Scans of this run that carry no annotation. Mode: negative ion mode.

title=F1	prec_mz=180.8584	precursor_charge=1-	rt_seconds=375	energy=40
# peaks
180.8584  100
163.8867  6
79.9559  3
161.0013  3
140.9948  3
68.9941  3
132.9895  2
164.8945  2
136.9825  2
92.9939  2
104.9945  1
94.9921  1
103.8689  1
125.9773  1

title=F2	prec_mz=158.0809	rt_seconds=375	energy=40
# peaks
115.9194  100
116.0703  29
58.0283  25
158.0814  12
140.0706  7
114.0912  7
99.9245  4
98.0597  4
116.9275  4
141.8889  3
100.9324  2
112.0755  2

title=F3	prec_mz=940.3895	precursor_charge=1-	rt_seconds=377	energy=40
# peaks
115.9193  100
908.3997  85
78.9574  44
242.8602  35
158.9743  23
162.8924  22
580.1579  18
152.9945  8
267.8923  7
401.1256  6
161.8942  6
241.8606  5
236.9327  5
232.8659  4

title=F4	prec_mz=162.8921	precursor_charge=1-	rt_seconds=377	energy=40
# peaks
162.8925  100
92.9941  8
145.8896  5
142.9919  4
116.9194  2
118.9916  2
68.9943  1

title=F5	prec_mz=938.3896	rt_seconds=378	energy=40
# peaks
906.3997  100
78.9575  45
240.8590  41
160.8915  37
239.8612  18
578.1570  13
159.8932  9
265.8915  9
255.2345  7
212.1517  6
120.9958  6
390.3588  6
577.1621  5
77.9615  5

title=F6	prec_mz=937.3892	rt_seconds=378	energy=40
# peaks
905.4002  100
78.9575  67
239.8608  50
159.8929  43
577.1558  18
255.2342  15
238.8598  13
158.8916  10
664.5784  8
493.7006  8
643.9896  7
122.0000  7
410.4328  7
143.8981  6

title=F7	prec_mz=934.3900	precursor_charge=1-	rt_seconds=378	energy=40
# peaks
902.3990  100
236.8615  78
78.9575  54
156.8935  37
181.9245  13
255.2344  12
574.1584  11
199.9371  10
275.9147  9
140.8999  9
93.9877  9

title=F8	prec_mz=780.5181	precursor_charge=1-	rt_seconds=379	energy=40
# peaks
303.2321  100
780.5154  36
78.9575  16
752.4198  12
712.5312  11
259.2445  11
61.9870  9
110.9398  9
72.9991  9

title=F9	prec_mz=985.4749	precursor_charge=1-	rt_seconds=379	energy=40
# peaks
78.9576  100
985.4822  57
179.8915  41
196.8949  40
116.9273  39
967.4597  34
99.9244  31
115.9194  31
180.8994  23
283.2616  15
716.2872  12
159.8123  11
534.8596  10
143.0849  9

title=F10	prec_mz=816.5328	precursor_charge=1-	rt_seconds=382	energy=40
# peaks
303.2323  100
255.2329  53
766.5411  52
750.1568  28
281.2513  28
782.9648  26
231.1953  26
202.0541  24
318.8479  23
473.3649  22
84.0188  22
334.2441  20
222.8607  20
93.8824  20

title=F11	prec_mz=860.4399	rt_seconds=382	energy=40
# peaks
78.9575  100
115.9195  100
194.9000  43
158.9741  34
516.2031  32
255.2335  29
116.9194  24
97.9295  21
96.9587  21
649.0649  18
152.9947  17
177.8968  16
541.4076  15
81.0121  14

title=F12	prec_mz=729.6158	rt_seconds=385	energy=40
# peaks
63.0557  100
148.9523  98
531.6960  98
199.2321  85

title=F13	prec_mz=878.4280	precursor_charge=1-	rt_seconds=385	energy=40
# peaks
78.9575  100
518.1985  55
196.8946  31
179.8913  25
818.5629  25
331.2644  25
116.9270  23
590.1957  17
279.2324  16
96.9584  10
180.8997  10
568.8157  8
603.9097  8
95.1097  8

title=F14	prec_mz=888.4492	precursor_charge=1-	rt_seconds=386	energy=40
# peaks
78.9575  100
196.8941  37
99.9245  32
281.2485  32
179.8913  30
544.2153  20
115.9193  19
180.8995  12
828.4004  11
152.9950  11
196.0373  10
870.4387  10
141.9591  8
114.9478  7

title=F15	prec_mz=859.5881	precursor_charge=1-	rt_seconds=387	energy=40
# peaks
115.9194  100
158.9744  25
839.1062  3
313.8636  3
373.2942  3
308.7229  3

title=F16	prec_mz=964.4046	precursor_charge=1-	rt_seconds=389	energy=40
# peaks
932.4164  100
78.9575  54
240.8594  40
160.8918  33
239.8602  26
159.8932  13
604.1771  11
281.2487  10
144.8965  8
113.9246  7
238.8586  6
265.8911  5
169.8912  5
855.4862  5

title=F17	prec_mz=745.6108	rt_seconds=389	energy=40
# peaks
699.6023  100
119.0650  58
249.7460  57
399.4196  54
237.0819  51
281.2452  49

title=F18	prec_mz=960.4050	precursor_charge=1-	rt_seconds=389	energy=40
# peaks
928.4138  100
236.8615  77
78.9575  66
156.8938  40
600.1723  20
281.2494  17
815.1182  11
212.9217  10
725.1252  10
227.9373  9
696.7296  9
130.0471  9
123.0613  8

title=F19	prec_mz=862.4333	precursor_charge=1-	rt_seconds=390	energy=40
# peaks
78.9575  100
241.0123  34
283.2642  32
279.2320  29
152.9949  26
284.2664  20
96.9682  19
280.2359  18
196.8951  15
99.9246  13
255.2344  11
518.2018  9
115.9198  8
802.3994  7

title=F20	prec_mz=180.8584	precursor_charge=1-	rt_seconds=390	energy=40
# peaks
180.8584  100
163.8871  4
68.9941  2
79.9557  2
164.8946  2
132.9894  2
161.0012  2
140.9957  1
160.9859  1
92.9936  1
108.9894  1
66.9235  1
60.9741  1

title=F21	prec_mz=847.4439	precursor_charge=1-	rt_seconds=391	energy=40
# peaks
847.4454  100
78.9575  92
115.9191  41
196.8944  34
179.8916  29
116.9269  26
255.2330  21
180.8993  17
99.9243  15
152.9949  14
281.2487  7
178.8832  6
236.9274  5
461.1400  5

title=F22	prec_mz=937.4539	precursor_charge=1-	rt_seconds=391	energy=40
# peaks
78.9575  100
845.4365  25
581.2155  22
537.2276  21
627.2095  14
535.2059  13
553.2209  13
270.9665  13
281.2472  10
196.0386  10
708.4767  10
140.0103  10
479.2986  9
155.9016  9

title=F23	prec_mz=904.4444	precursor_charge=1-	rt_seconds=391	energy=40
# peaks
78.9574  100
544.2119  53
196.8947  44
179.8917  30
116.9273  28
590.1996  23
115.9194  14
281.2487  11
498.6015  9
608.2122  9
77.9059  8
175.1342  7

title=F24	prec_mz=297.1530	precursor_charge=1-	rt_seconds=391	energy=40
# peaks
297.1530  100
183.0114  51
197.0267  5
62.9624  4
276.9886  3
216.0105  3
256.9838  2
188.9964  2
79.9558  2
184.0203  2
228.9899  2
203.9045  2
236.9981  2
204.0011  2

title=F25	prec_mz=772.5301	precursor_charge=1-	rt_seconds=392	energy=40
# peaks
329.2493  100
78.9574  27
772.5350  15
460.2854  11
569.8476  7
461.3722  7
348.9267  6
642.3618  6
641.9464  6
232.0895  5

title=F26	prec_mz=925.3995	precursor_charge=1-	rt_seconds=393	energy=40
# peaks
875.4002  100
242.8596  82
78.9576  56
162.8920  36
241.8612  18
255.2342  15
152.9943  14
218.9197  12
281.2474  10
80.0530  8
407.1024  8
210.8807  7
133.1767  7

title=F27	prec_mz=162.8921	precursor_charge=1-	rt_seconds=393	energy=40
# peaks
162.8925  100
92.9943  9
145.8895  6
142.9923  5
116.9197  3
94.9923  2
119.0491  1
127.1129  1
99.0719  1
62.0054  1

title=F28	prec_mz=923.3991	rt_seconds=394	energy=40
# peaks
873.4005  100
240.8596  61
78.9575  43
160.8919  29
159.8929  19
239.8608  13
818.0143  10
152.9946  9
255.2351  9
297.6837  8
405.2067  7

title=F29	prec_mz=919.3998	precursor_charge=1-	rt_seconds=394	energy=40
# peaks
236.8612  100
869.3999  88
156.8937  68
78.9574  50
255.2342  25
706.2050  18
194.1043  18
112.8696  15

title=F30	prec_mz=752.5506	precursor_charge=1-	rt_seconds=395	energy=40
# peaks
281.2484  100
255.2333  85
752.5518  75
78.9576  19
158.0261  12
391.2300  4
496.3080  4
417.2406  3
152.9949  3
626.9562  3
166.8655  2
227.9543  2
85.0349  2

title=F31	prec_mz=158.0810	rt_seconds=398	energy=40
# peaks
115.9194  100
116.0704  19
58.0283  16
158.0814  8
114.0910  5
140.0709  4
116.9274  4
98.0599  4
99.9245  3
141.8894  3
113.9251  2
142.8902  2
112.0754  1
100.9326  1

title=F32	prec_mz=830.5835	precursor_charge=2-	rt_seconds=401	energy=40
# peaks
770.5629  100
281.2483  45
282.2520  45
280.2364  27
279.2322  25
283.2547  15
769.5603  9
768.5600  4
168.0417  2
1390.6168  2
505.3151  2
224.0698  1
161.1302  1
414.0894  1

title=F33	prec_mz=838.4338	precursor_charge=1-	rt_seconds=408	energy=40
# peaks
78.9575  100
255.2341  36
838.4305  34
179.8913  30
196.8945  29
152.9948  28
99.9241  24
778.3809  23
284.2690  16
141.9594  15
115.9196  13
820.4229  12
518.2031  12
130.0472  9

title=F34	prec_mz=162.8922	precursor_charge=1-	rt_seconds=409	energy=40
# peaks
162.8926  100
92.9942  9
145.8895  6
142.9918  5
118.9911  2
118.9230  1
94.9925  1
68.9941  1
116.9202  1
135.0630  1
119.9395  1

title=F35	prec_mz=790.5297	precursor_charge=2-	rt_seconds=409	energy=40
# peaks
790.5341  100
327.2332  43
328.2365  39
282.2516  34
281.2497  32
331.2644  26
329.2386  22
279.2333  20
140.0102  16
283.2515  15
284.2469  15
305.2479  10
480.3025  10
255.2321  7

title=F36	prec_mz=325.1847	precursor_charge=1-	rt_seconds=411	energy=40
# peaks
325.1847  100
183.0113  39
197.0270  9
184.0190  2
216.0097  1
198.0338  1
170.0030  1
79.9554  1
264.9886  1
239.0742  1
230.0248  1
304.9809  1
119.0490  1
211.0421  1

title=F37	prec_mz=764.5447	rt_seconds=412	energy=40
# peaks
329.2492  100
255.2332  80
241.2177  25
78.9575  21
303.2330  20
281.2485  12
704.5231  11
140.0105  9
452.2800  8
196.0372  5
285.2590  5
59.0122  3
61.9867  2
241.1929  2

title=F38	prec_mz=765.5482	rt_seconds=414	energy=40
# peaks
330.2528  100
255.2332  92
329.2490  92
256.2366  55
78.9575  47
303.2325  38
304.2365  31
281.2486  24
241.2178  22
140.0106  20
705.5289  20
282.2514  16
242.2214  14
196.0375  11

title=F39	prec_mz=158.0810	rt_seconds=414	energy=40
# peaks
115.9194  100
116.0704  27
58.0283  24
158.0814  12
114.0909  7
140.0703  6
98.0596  5
141.8896  3
116.9271  3
99.9243  3
112.0754  2
100.9322  2
132.9220  1
142.8897  1

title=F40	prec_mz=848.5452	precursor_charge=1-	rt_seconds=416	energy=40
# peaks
327.2334  100
283.2675  69
848.5492  59
78.9575  27
283.2418  19
538.3130  19
152.9947  13
122.9840  10
297.2805  8
59.0122  7
165.9898  6
816.5194  5
773.3431  5
463.9427  5

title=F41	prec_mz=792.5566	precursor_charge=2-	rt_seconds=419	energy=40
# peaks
792.5566  100
327.2338  35
301.2154  14
329.2484  11
482.3241  11
279.2324  9
255.2342  9
283.2667  7
283.2389  7
140.0101  7
303.2318  5
282.2518  5
849.0660  4
281.2469  4

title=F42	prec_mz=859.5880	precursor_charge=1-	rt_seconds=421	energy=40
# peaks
115.9194  100
158.9744  23
116.9274  3
258.8747  2
352.9290  2
570.6398  2
178.1579  1
97.1269  1

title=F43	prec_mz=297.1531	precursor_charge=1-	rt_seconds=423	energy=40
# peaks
297.1530  100
183.0113  48
197.0274  5
256.9844  3
62.9625  3
216.0099  3
184.0189  3
228.9894  3
276.9873  2
236.9972  2
233.1909  2
239.0746  2
248.9975  1
68.9941  1

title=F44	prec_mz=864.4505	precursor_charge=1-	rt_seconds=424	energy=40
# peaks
78.9576  100
804.5660  56
327.2343  44
269.2500  34
864.4460  29
281.2507  29
196.8938  27
804.4152  18
99.9245  17
494.3219  16
152.9954  15
179.8914  15
544.2125  13
190.1086  13

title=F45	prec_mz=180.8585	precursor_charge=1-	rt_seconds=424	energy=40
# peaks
180.8583  100
163.8867  12
164.8945  5
79.9557  4
92.9924  4
68.9940  4
140.9951  3
136.9823  3
160.9846  2
161.0015  2
132.9896  2
108.9894  2

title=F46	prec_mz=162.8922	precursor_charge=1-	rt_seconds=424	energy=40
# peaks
162.8926  100
92.9942  7
145.8894  6
142.9915  4
116.9197  3
118.9913  2
91.0175  1
101.9224  1
119.0490  1
103.9284  1

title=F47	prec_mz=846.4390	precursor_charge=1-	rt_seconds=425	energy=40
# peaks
78.9575  100
196.8943  51
179.8914  42
846.4378  40
502.2029  40
99.9244  35
786.3911  23
239.2382  22
115.9194  21
828.4214  15
375.2329  14
141.9589  13
180.8990  10
114.9481  8

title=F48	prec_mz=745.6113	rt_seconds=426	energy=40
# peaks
327.2348  100
78.9574  61
699.6054  51
283.2440  33
436.2815  29
163.0154  20
92.0069  17

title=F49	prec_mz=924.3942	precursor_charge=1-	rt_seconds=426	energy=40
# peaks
892.4062  100
78.9574  71
242.8598  43
162.8923  32
564.1622  24
115.9191  23
257.8478  12
225.8574  10
241.8596  9
239.2378  6
267.8909  6
161.8934  6
473.1225  6
116.9267  6

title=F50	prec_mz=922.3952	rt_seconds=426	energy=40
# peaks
890.4056  100
78.9575  65
240.8592  39
160.8919  20
239.8611  19
159.8926  13
562.1628  12
890.2397  7
239.2386  6
265.8936  6
741.0197  5
175.8774  5
331.2279  5
185.9241  5

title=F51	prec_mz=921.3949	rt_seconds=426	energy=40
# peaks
889.4059  100
78.9575  75
239.8602  47
159.8927  41
561.1627  25
238.8596  23
254.8479  16
222.8577  15
143.8978  12
158.8920  11
456.1651  9
174.8808  8
655.1847  7
264.8924  7

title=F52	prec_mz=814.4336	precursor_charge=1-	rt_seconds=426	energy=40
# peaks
78.9575  100
814.4331  61
196.8943  57
327.2335  45
255.2337  42
279.2335  35
99.9244  28
179.8915  28
115.9194  25
754.3851  24
746.5118  22
141.9594  14
152.9951  13
122.8735  12

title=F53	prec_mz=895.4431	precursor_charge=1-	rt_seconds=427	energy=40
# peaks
78.9574  100
539.2059  58
495.2171  32
803.4305  24
511.2122  22
139.9070  15
436.2838  14
493.1977  12
187.8921  12
239.2385  10
437.2842  9
398.3334  8
196.0372  7
140.0103  7

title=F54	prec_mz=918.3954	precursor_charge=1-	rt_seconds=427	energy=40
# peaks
886.4071  100
236.8622  58
78.9575  54
156.8937  30
558.1628  22
251.8499  8
171.8802  7
596.4868  7
181.9263  7
140.8994  6
911.7137  6
899.6270  6
783.9393  6
165.8946  6

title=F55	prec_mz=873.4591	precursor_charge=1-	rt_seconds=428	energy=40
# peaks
873.4613  100
78.9576  86
115.9195  34
196.8941  28
179.8914  24
116.9272  22
99.9244  20
180.8993  13
283.2660  11
279.2346  11
855.4524  11
152.9948  10
723.4679  7
205.7763  6

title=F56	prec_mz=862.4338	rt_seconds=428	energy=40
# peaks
78.9575  100
502.2031  89
327.2342  60
802.5812  50
196.8944  44
179.8912  43
116.9273  26
180.8994  20
115.9196  20
283.2444  16
99.9244  11
178.8839  10
177.9127  8
492.3457  8

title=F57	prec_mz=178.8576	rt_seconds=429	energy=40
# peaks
178.8577  100
161.8847  14
162.8927  7
92.9942  4
151.0753  2
159.0050  2
130.9918  1
148.9416  1
63.0135  1

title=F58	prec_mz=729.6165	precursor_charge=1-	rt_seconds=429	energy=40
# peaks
492.0420  100
720.7189  94
319.7902  87
321.8058  80
118.9807  76
289.2349  72
86.0026  68

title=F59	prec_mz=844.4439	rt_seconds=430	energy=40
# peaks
78.9575  100
194.8992  39
115.9195  37
97.9298  26
844.4364  25
177.8969  22
500.2088  19
784.4007  19
239.2381  16
826.4323  13
113.9247  12
139.9645  11
96.9586  11
178.9043  9

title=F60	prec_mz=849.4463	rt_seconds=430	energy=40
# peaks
78.9575  100
849.4414  19
297.2799  15
298.2836  14
831.4387  14
152.9950  11
197.8946  11
179.8918  9
505.2111  9
196.8948  9
789.3957  8
181.8900  8
504.2019  8
328.2368  8

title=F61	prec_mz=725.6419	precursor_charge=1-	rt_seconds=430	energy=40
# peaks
70.5207  100
136.6902  95
499.0585  91
155.1002  90
308.8812  89
59.7644  75

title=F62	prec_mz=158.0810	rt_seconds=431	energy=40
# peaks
115.9194  100
116.0704  21
58.0283  17
158.0813  8
140.0701  4
114.0911  4
99.9240  4
116.9271  4
98.0595  4
141.8890  3
113.9248  2
100.9323  2
142.8906  1

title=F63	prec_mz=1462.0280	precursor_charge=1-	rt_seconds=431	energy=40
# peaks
746.5145  100
279.2326  75
714.5099  67
327.2331  50
255.2330  34
436.2809  13
283.2429  12
140.0102  6
196.0378  5
746.3843  5
452.2798  5
418.2755  4
239.2390  3
872.3921  3

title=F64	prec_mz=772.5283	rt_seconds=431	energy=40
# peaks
327.2332  100
78.9575  36
283.2445  24
772.5295  20
462.3018  17
329.2502  11
140.0102  10
59.0123  8
327.2699  7
444.2883  7
539.6926  6
81.9217  5
355.0127  5
131.9843  5

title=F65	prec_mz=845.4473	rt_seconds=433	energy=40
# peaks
78.9575  100
194.9003  34
115.9192  30
845.4442  30
97.9297  25
785.4070  20
177.8963  19
113.9251  17
827.4314  16
129.0726  14
135.1626  12

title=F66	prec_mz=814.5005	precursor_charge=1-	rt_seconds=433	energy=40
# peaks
327.2321  100
78.9575  99
746.5053  38
255.2340  36
754.3809  29
318.6802  21
196.8952  19
553.8925  18
115.9199  16

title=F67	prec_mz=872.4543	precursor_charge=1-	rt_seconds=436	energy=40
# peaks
78.9575  100
196.8942  54
179.8911  39
99.9243  34
872.4539  28
528.2211  26
115.9191  25
854.4379  15
812.4052  12
180.8995  11
141.9592  10
265.2540  10
401.2480  10
116.9268  7

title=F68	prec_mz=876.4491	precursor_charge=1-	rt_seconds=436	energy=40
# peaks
78.9575  100
196.8939  44
179.8911  35
269.2483  34
876.4465  32
115.9194  29
99.9243  24
532.2126  21
816.4026  16
327.2350  12
152.9946  7

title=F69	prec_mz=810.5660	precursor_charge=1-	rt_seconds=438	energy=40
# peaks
303.2328  100
750.5455  39
78.9576  25
464.3157  13
152.9940  5
425.8216  5
283.2620  4
798.8682  4
239.2389  4
438.6905  4
806.2215  4
577.6503  4
222.8602  3
60.8920  3

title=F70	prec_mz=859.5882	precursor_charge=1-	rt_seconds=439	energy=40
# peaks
115.9193  100
158.9744  27
116.9272  4
99.9245  3
698.5423  2
460.3307  2
767.3232  2
132.9222  2
315.9226  2
236.1194  2
638.3382  2
113.9255  2
155.0742  2

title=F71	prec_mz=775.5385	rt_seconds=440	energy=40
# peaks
328.2362  100
329.2400  92
78.9575  86
775.5407  73
327.2332  49
330.2439  31
284.2473  29
464.3038  28
285.2501  21
283.2424  21
463.3033  21
465.3085  18
140.0108  16
280.2380  10

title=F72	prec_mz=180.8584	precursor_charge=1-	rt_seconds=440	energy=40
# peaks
180.8583  100
163.8865  4
164.8945  2
68.9941  2
79.9559  2
132.9890  1
140.9947  1
136.9826  1
160.9850  1
92.9931  1
104.9944  1
94.9925  1
161.0005  1

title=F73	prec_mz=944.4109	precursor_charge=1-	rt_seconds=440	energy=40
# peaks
912.4229  100
78.9575  68
236.8611  63
156.8941  45
584.1783  29
251.8505  16
171.8811  15
140.8988  14
121.9045  12
335.3895  12

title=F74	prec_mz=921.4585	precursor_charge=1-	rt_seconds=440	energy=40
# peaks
78.9574  100
565.2222  29
889.3955  17
537.2276  17
239.8612  13
521.2303  12
829.4440  12
159.8929  12
462.2964  11
139.9065  10
535.2100  8
519.2150  8
463.3018  7
229.0110  7

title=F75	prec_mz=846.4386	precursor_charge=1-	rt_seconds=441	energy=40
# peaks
78.9575  100
196.8946  41
502.2037  39
99.9241  34
179.8914  28
846.4366  22
115.9194  21
239.2388  15
786.3928  15
828.4257  14
180.8990  10
375.2330  9
116.9269  8
430.4052  7

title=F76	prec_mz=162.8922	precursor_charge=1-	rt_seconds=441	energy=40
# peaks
162.8926  100
92.9944  9
145.8897  7
142.9918  4
116.9198  4
118.9911  1
94.9922  1
89.1038  1
68.9940  1
118.9233  1
50.8977  1
77.9360  1

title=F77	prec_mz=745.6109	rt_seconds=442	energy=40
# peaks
699.6039  100
327.2337  82
561.3036  60
517.5979  59
305.8094  57
87.0961  47

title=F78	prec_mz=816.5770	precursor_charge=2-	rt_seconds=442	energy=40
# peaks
756.5568  100
281.2486  55
279.2332  38
267.2335  30
269.2489  21
329.2499  10
307.2646  9
115.9186  6
604.4785  5
1022.3820  5
168.0428  4
887.6678  4
1071.4342  4
557.9372  4

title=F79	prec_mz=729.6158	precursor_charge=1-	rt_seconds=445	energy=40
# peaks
75.0685  100
66.7791  90
270.5141  86
154.6318  84
58.6457  82
116.0183  79

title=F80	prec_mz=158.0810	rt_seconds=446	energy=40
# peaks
115.9194  100
116.0703  28
58.0283  22
158.0815  11
114.0910  8
140.0705  6
98.0597  5
116.9273  4
99.9241  4
141.8892  3
142.8898  2
132.9221  2
100.9323  2
113.9253  1

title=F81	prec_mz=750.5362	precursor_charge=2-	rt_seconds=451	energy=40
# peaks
750.5364  100
328.2364  41
329.2413  21
327.2328  20
439.3026  13
284.2466  10
140.0110  9
440.3046  8
283.2423  8
438.2986  7
421.2952  5
303.2342  4
704.8121  4
1233.4893  4

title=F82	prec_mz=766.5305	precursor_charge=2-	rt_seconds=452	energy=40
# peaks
766.5345  100
307.2637  51
302.2205  35
284.2671  32
301.2170  26
283.2638  25
279.2325  22
303.2247  20
285.2692  12
140.0107  9
257.2267  6
196.0372  5
481.3168  5
482.3207  5

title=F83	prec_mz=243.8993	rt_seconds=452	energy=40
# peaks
159.8929  100
61.9868  84
200.8506  27
115.9194  24
99.9245  18
243.8993  15
197.9058  13
100.9244  11
158.8919  8
116.9276  5
161.8930  5
199.8511  5
158.9741  3
119.9225  3

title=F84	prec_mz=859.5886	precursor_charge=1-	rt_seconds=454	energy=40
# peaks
115.9194  100
158.9744  22
116.9272  3
99.9244  2
583.7369  1
113.9663  1
217.1836  1
113.9243  1

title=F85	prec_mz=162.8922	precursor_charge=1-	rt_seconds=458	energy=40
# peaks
162.8926  100
92.9943  8
142.9917  5
145.8897  5
118.9915  2
116.9197  1
68.9942  1
94.9928  1
119.0494  1
143.0111  1
91.0174  1

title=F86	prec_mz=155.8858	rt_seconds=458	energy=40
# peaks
155.8861  100
139.8909  7
84.0441  5
58.0283  3
108.8455  1

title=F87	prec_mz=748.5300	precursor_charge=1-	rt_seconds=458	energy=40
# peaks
327.2335  100
78.9575  46
748.5274  39
438.2994  27
283.2429  25
140.0104  8
329.2451  8
420.2895  8
59.0123  6
61.9870  6
598.5789  6
678.1437  5
459.2091  5
306.1167  5

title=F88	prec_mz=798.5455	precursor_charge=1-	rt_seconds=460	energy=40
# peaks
327.2343  100
78.9578  52
283.2439  33
488.3190  21
798.5392  19
356.2843  14
714.8143  14
245.9210  13
72.9884  13
196.7661  12
154.0624  12

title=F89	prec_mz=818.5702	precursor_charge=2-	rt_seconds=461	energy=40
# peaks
327.2332  100
818.5724  97
283.2665  93
508.3401  18
168.0420  8
224.0693  6
758.5648  5
229.1959  5
490.3306  3
280.2376  2
279.2335  2
152.9952  1
270.2536  1
534.3035  1

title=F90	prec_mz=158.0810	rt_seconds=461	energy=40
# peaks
115.9194  100
116.0703  29
58.0283  24
158.0811  10
114.0910  7
141.8890  7
140.0706  6
98.0597  4
142.8899  4
116.9272  4
99.9242  3
112.0753  3
100.9319  2
113.9248  1

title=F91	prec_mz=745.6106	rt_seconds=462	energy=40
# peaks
699.6014  100
156.0123  54
93.9618  49
100.0663  48

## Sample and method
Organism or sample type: Mus musculus
MS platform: Thermo Q Exactive Plus Orbitrap
Treatment: transverse aortic constriction
Time: 8 weeks post-surgery
Method: negative ion mode, reversed phase C18
Genotype: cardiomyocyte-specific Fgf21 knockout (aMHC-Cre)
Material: heart
Sample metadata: sample source: Heart
Data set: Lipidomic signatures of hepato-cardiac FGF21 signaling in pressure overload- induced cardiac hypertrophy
